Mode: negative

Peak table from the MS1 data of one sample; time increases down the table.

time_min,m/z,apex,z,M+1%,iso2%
16.36,677.173,6.1e0,-,-,-
16.37,574.429,2.7e1,-,-,-
16.37,685.520,1.9e1,-,-,-
16.37,803.494,1.4e1,-,-,-
16.37,697.490,1.4e1,-,-,-
16.38,283.784,1.2e1,-,-,-
16.39,970.521,3.4e1,-,-,-
16.40,293.183,3.3e1,-,-,-
16.40,325.183,2.4e1,-,-,-
16.40,102.937,1.7e1,-,-,-
16.40,887.451,2.7e1,-,-,-
16.40,1021.543,2.6e1,-,-,-
16.40,775.387,2.1e1,-,-,-
16.41,184.864,3.6e1,-,-,-
16.41,763.578,2.7e1,-,-,-
16.41,218.825,2.4e1,-,-,-
16.41,263.164,1.9e1,-,-,-
16.42,197.813,1.7e1,-,-,-
16.43,234.819,4.2e1,-,-,-
16.45,713.185,2.6e1,-,-,-
16.45,926.220,1.8e1,-,-,-
16.46,485.280,2.8e1,-,-,-
16.46,667.502,2.0e1,-,-,-
16.46,1001.261,1.4e1,-,-,-
16.46,715.183,1.0e1,-,-,-
16.46,145.926,9.0e0,-,-,-
16.46,308.747,5.1e0,-,-,-
16.46,465.335,2.8e1,-,-,-
16.46,135.899,1.4e1,-,-,-
16.46,183.857,1.1e1,-,-,-
16.46,310.740,6.1e0,-,-,-
16.47,901.676,3.7e1,-,-,-
16.47,614.469,1.6e1,-,-,-
16.47,723.563,1.3e1,-,-,-
16.48,136.891,3.9e1,-,-,-
16.48,218.830,2.7e1,-,-,-
16.48,118.930,1.3e1,-,-,-
16.48,162.841,1.2e1,-,-,-
16.48,123.903,9.1e0,-,-,-
16.48,597.374,9.1e0,-,-,-
16.49,114.936,1.9e1,-,-,-
16.49,669.473,1.5e1,-,-,-
16.49,765.574,1.4e1,-,-,-
16.49,118.900,1.2e1,-,-,-
16.50,201.858,3.5e1,-,-,-
16.50,102.933,2.1e1,-,-,-
16.51,687.455,8.1e0,-,-,-
16.51,265.134,6.1e0,-,-,-
16.52,485.291,2.5e1,-,-,-
16.52,638.133,6.1e0,-,-,-
16.52,917.460,5.1e0,-,-,-
16.52,164.843,5.1e0,-,-,-
16.54,120.995,2.1e1,-,-,-
16.54,197.855,1.2e1,-,-,-
16.54,383.706,9.3e0,-,-,-
16.54,368.977,8.1e0,-,-,-
16.55,627.431,1.5e1,1,41,-
16.55,132.995,9.1e0,-,-,-
16.56,714.472,1.5e1,-,-,-
16.57,901.665,3.8e1,-,-,-
16.57,925.227,3.2e1,-,-,-
16.57,201.856,3.1e1,-,-,-
16.57,277.142,6.1e0,-,-,-
16.57,198.865,2.1e1,-,-,-
16.57,806.620,1.5e1,-,-,-
16.57,637.148,1.0e1,-,-,-
16.57,395.265,9.1e0,-,-,-
16.57,549.458,7.1e0,-,-,-
16.57,919.679,7.1e0,-,-,-
16.58,780.436,1.4e1,-,-,-
16.58,232.832,7.8e0,-,-,-
16.59,902.663,2.4e1,1,58,-
16.59,236.816,1.8e1,-,-,-
16.59,789.481,1.7e1,-,-,-
16.59,195.808,1.0e1,-,-,-
16.59,781.464,1.0e1,-,-,-
16.59,132.898,9.5e0,-,-,-
16.60,523.350,3.2e1,-,-,-
16.60,136.889,3.1e1,-,-,-
16.60,182.991,1.2e1,-,-,-
16.60,753.587,7.1e0,-,-,-
16.61,125.926,2.5e1,-,-,-
16.61,764.577,2.1e1,-,-,-
16.61,611.432,9.5e0,-,-,-
16.62,325.188,1.7e1,-,-,-
16.63,162.844,9.1e0,-,-,-
16.63,169.877,8.1e0,-,-,-
16.64,637.140,1.3e1,-,-,-
16.65,465.331,3.0e1,-,-,-
16.65,681.519,2.6e1,-,-,-
16.65,481.336,2.3e1,-,-,-
16.65,805.606,2.2e1,-,-,-
16.65,695.538,2.0e1,-,-,-
16.66,697.499,1.4e1,-,-,-
16.66,118.932,1.0e1,-,-,-
16.68,625.434,1.6e1,-,-,-
16.68,160.916,6.1e0,-,-,-
16.68,368.972,1.1e1,-,-,-
16.68,574.442,6.3e0,-,-,-
16.69,113.928,4.1e1,-,-,-
